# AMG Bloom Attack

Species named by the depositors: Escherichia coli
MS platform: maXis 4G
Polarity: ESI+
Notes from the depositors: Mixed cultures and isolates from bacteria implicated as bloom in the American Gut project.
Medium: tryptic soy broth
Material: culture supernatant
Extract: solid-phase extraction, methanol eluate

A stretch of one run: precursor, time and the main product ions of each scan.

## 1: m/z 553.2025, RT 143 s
**> 50 %** 244.071 553.203
**15–50 %** 147.041 245.056
**≤ 15 %** 86.076 120.052 130.018 136.043 169.093 183.106 211.094 227.048 246.058 283.075 310.139 343.116 440.145

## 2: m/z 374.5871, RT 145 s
**> 50 %** 167.036 244.100
**15–50 %** 185.042 217.075 233.032
**≤ 15 %** 84.021 84.058 102.027 104.024 120.048 122.026 129.067 130.050 147.073 168.039 215.027 226.094 234.035 243.014 245.086 261.020 340.041

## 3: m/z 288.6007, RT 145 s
**> 50 %** 110.041 116.039
**15–50 %** 86.073 178.086 223.095 251.082
**≤ 15 %** 83.038 111.043 117.042 138.029 161.065 224.098 252.085

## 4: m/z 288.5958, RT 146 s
**> 50 %** 110.039 116.037
**15–50 %** 86.071 178.083 223.091 251.078
**≤ 15 %** 83.036 95.032 111.041 117.040 138.027 206.070 224.094 252.082

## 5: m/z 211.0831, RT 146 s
**> 50 %** 211.083
**≤ 15 %** 86.071 87.074 98.031 111.993 114.058 126.090 127.047 138.088 153.022 154.029 155.033 155.110 166.077 183.097 184.101 194.061 195.036

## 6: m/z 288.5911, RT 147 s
**> 50 %** 110.037 116.035 251.074
**15–50 %** 86.070 178.080 223.088
**≤ 15 %** 111.040 117.038 138.024 161.059 183.092 206.067 224.090 252.076

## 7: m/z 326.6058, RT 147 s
**> 50 %** 244.055
**15–50 %** 86.070 130.010 147.032 169.082 185.109 197.069 213.095 227.033
**≤ 15 %** 84.018 115.051 186.111 191.089 211.080 245.057 310.119

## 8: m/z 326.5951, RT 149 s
**> 50 %** 244.047
**15–50 %** 86.067 147.027 169.076 185.103 197.062 213.088 227.025 310.108
**≤ 15 %** 84.016 101.038 115.047 130.006 186.105 191.082 198.061 211.073 245.050

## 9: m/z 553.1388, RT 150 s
**> 50 %** 553.139
**15–50 %** 229.074 325.072 440.094
**≤ 15 %** 86.066 87.024 125.027 139.038 167.022 183.084 184.043 195.007 211.070 212.028 213.028 230.033 230.077 239.054 244.043 245.027 264.041 267.039 307.069 308.052 309.036 310.037 326.060 343.076 344.080 422.090 423.075 441.099 536.117

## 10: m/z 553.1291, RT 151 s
**> 50 %** 553.130
**15–50 %** 229.069 230.029 325.066 440.087
**≤ 15 %** 86.064 87.022 120.036 125.023 129.056 136.025 167.019 183.080 184.040 195.006 197.054 211.065 212.024 213.009 226.034 230.072 231.030 239.051 244.039 245.026 264.035 267.035 308.045 309.032 310.030 326.056 343.071 422.084 423.072 441.091 536.109

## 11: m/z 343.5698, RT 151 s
**> 50 %** 229.066
**15–50 %** 112.043 142.042 156.035 169.043 214.048
**≤ 15 %** 86.063 120.034 127.037 140.027 155.022 157.048 183.078 185.093 186.063 197.028 213.005 215.053 216.050 217.050 230.025 230.069 243.040 311.063

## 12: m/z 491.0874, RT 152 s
**> 50 %** 229.063
**15–50 %** 136.021
**≤ 15 %** 120.032 230.066 235.050 245.028 263.033 344.044

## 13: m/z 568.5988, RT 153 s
**> 50 %** 230.017
**15–50 %** 226.023
**≤ 15 %** 84.045 86.060 115.039 129.048 133.005 198.041 212.998 231.019 339.060 468.049

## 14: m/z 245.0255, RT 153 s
**> 50 %** 245.026
**15–50 %** 120.030 154.008
**≤ 15 %** 86.061 98.019 121.033 125.018 130.992 137.012 148.007 153.000 155.013 172.040 200.025 217.043 218.046

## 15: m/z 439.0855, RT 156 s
**> 50 %** 211.045 324.076 439.085
**15–50 %** 86.056 116.016 183.063 229.047 326.055
**≤ 15 %** 184.067 212.048 213.059 230.049 296.094 325.079 327.058

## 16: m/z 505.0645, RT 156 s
**> 50 %** 229.047
**15–50 %** 136.012
**≤ 15 %** 86.056 230.006 230.050 249.043 277.024

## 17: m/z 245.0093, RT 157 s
**> 50 %** 120.022 245.009
**15–50 %** 153.999
**≤ 15 %** 98.012 103.004 121.024 130.985 152.991 155.002 172.028 217.028

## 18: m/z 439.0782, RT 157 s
**> 50 %** 183.061 211.042 324.071 439.079
**15–50 %** 86.054 116.014 229.044 326.050
**≤ 15 %** 98.012 184.064 185.075 212.045 213.055 230.045 296.090 325.076 327.054

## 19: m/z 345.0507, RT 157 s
**> 50 %** 110.016 223.045 229.041 251.026
**15–50 %** 86.054 116.013 178.046
**≤ 15 %** 83.019 95.013 111.019 137.998 165.978 179.048 183.060 206.028 211.040 217.042 224.048 230.045 234.008 252.029 330.030

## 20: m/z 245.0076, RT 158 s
**> 50 %** 120.021 245.007
**15–50 %** 153.998
**≤ 15 %** 98.011 103.002 105.018 121.024 125.010 137.006 148.001 152.993 154.999 172.026 200.008 217.025

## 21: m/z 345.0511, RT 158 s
**> 50 %** 110.017 229.041 251.026
**15–50 %** 86.054 116.013 178.046 223.045
**≤ 15 %** 95.013 111.019 137.997 165.978 179.048 183.058 206.030 217.044 224.047 230.045 233.025 234.008 252.030 319.054

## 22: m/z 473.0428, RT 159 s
**> 50 %** 229.042
**15–50 %** 217.026
**≤ 15 %** 120.021 230.044 245.008 376.037 473.042

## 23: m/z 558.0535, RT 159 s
**> 50 %** 360.014
**15–50 %** 263.009 361.016
**≤ 15 %** 171.065 264.012

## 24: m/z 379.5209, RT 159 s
**> 50 %** 102.004 118.028 143.048 217.027 226.991 245.007 268.034 344.013
**15–50 %** 84.003 120.021 169.015 171.029 183.023 199.010 218.030 229.006 246.011 326.012
**≤ 15 %** 86.054 116.013 141.033 144.048 169.051 172.030 185.075 194.029 197.033 227.991 229.036 244.011 247.018 269.036 273.028 316.010 342.014 345.017

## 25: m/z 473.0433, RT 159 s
**> 50 %** 229.042
**15–50 %** 217.027
**≤ 15 %** 86.054 120.021 230.044 245.008 376.038 473.042

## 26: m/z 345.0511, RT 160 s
**> 50 %** 110.016 229.042 251.027
**15–50 %** 86.054 116.012 165.979 178.046 223.045
**≤ 15 %** 83.019 92.997 95.014 111.019 117.015 127.028 169.027 175.993 179.045 183.060 190.041 199.085 206.025 211.040 217.043 220.997 224.046 230.043 231.054 234.008 252.028 291.073

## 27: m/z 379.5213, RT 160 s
**> 50 %** 102.004 118.028 217.027 226.991 245.009 344.012
**15–50 %** 84.002 120.021 141.033 143.047 169.050 171.029 183.021 199.011 218.027 229.007 268.033 316.014
**≤ 15 %** 86.053 116.013 121.025 129.988 185.074 197.032 219.040 229.044 230.049 244.009 246.007 247.004 269.042 326.011 327.011 342.014 345.011 373.990

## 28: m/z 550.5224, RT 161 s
**> 50 %** 230.001
**15–50 %** 136.008 155.005 217.027 235.028 365.040
**≤ 15 %** 120.021 127.024 132.995 137.011 183.059 212.983 231.003 240.053 245.009 252.012 263.010 326.045 337.058 360.016 366.042 399.006

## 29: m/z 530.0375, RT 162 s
**> 50 %** 229.043
**15–50 %** 127.024 155.005
**≤ 15 %** 120.022 230.045 274.021 283.999 302.002 376.039 399.008 530.038

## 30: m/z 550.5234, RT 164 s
**> 50 %** 230.001
**15–50 %** 136.009 155.005 235.030 365.040
**≤ 15 %** 86.054 120.022 127.024 132.996 183.060 212.983 217.027 231.003 245.009 252.011 263.011 337.059 360.015 366.043 399.009

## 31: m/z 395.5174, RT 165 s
**> 50 %** 120.022 136.010 145.005 156.003 202.983 216.991 228.985 229.042
**15–50 %** 86.053 110.017 116.013 118.007 118.994 130.002 132.016 144.011 155.005 156.999 167.999 181.997 183.002 217.025 230.045 233.016 239.011 245.006 260.992 302.001 383.040 393.984
**≤ 15 %** 127.024 166.991 168.992 185.017 286.035 317.982

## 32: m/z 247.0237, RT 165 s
**> 50 %** 120.022 247.022
**15–50 %** 174.044 219.037
**≤ 15 %** 91.014 103.007 104.981 120.155 121.019 121.067 136.007 137.007 142.007 142.997 148.005 156.007 160.003 162.971 165.987 175.045 178.975 186.003 198.037 200.011 201.001 205.997 220.041 221.040

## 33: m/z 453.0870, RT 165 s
**> 50 %** 154.084 215.035 340.059 453.085
**15–50 %** 86.055 98.049 110.015 116.014 211.078 229.041 239.057
**≤ 15 %** 84.003 102.005 112.055 120.023 127.030 151.042 155.003 155.046 155.075 158.013 183.028 195.058 208.995 212.047 216.038 223.036 228.979 244.010 251.030 258.034 294.974 337.039 340.018 341.061 344.027

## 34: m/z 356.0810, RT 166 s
**> 50 %** 154.084 243.051 356.081
**15–50 %** 86.054 211.078 239.060
**≤ 15 %** 84.002 84.044 95.038 98.048 112.056 117.017 132.037 133.037 141.000 153.028 154.002 155.000 155.084 183.066 197.034 197.069 209.032 225.012 227.003 228.077 239.005 244.053 245.063 354.032

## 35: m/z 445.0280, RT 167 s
**> 50 %** 136.009 235.030 383.043
**15–50 %** 155.006 217.028 229.043 245.009 399.008
**≤ 15 %** 86.054 116.013 118.990 120.022 127.025 137.012 183.061 218.029 230.046 236.032 246.013 263.011 286.037 371.027 384.045 400.010

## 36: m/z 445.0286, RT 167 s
**> 50 %** 136.010 229.043 235.030 383.044
**15–50 %** 155.006 217.028 245.010 399.008
**≤ 15 %** 86.055 91.008 116.014 118.991 120.022 127.024 137.011 218.030 230.046 236.032 246.015 263.011 286.037 337.059 360.014 384.045 400.013

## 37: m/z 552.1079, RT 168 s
**> 50 %** 229.044 552.109
**15–50 %** 86.054 183.060 211.042 230.002 324.071
**≤ 15 %** 116.014 125.994 136.009 155.008 212.045 212.984 230.045 231.003 235.029 245.000 325.071 337.057 342.073 343.078 365.041 421.073 439.076

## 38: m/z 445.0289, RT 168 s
**> 50 %** 136.009 229.044 383.043
**15–50 %** 155.006 217.029 235.030 245.010 263.013 399.009
**≤ 15 %** 86.054 91.010 116.014 118.990 120.022 127.025 137.011 218.029 230.046 236.032 264.013 286.037 337.061 360.020 384.046 400.015

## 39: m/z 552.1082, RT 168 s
**> 50 %** 229.044 552.108
**15–50 %** 86.054 183.060 211.042 230.002 324.071
**≤ 15 %** 110.017 116.013 120.021 136.010 155.007 217.028 230.048 231.002 235.029 244.010 244.996 325.068 337.058 342.073 365.041 421.073 439.081 440.080 550.500

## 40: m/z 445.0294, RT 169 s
**> 50 %** 136.009 229.044 235.031 383.043
**15–50 %** 155.007 217.029 245.009 263.012 399.010
**≤ 15 %** 86.055 91.010 116.016 118.991 120.022 127.024 137.013 183.062 230.046 236.032 254.029 264.016 286.037 302.005 337.057 360.019 384.045 400.009
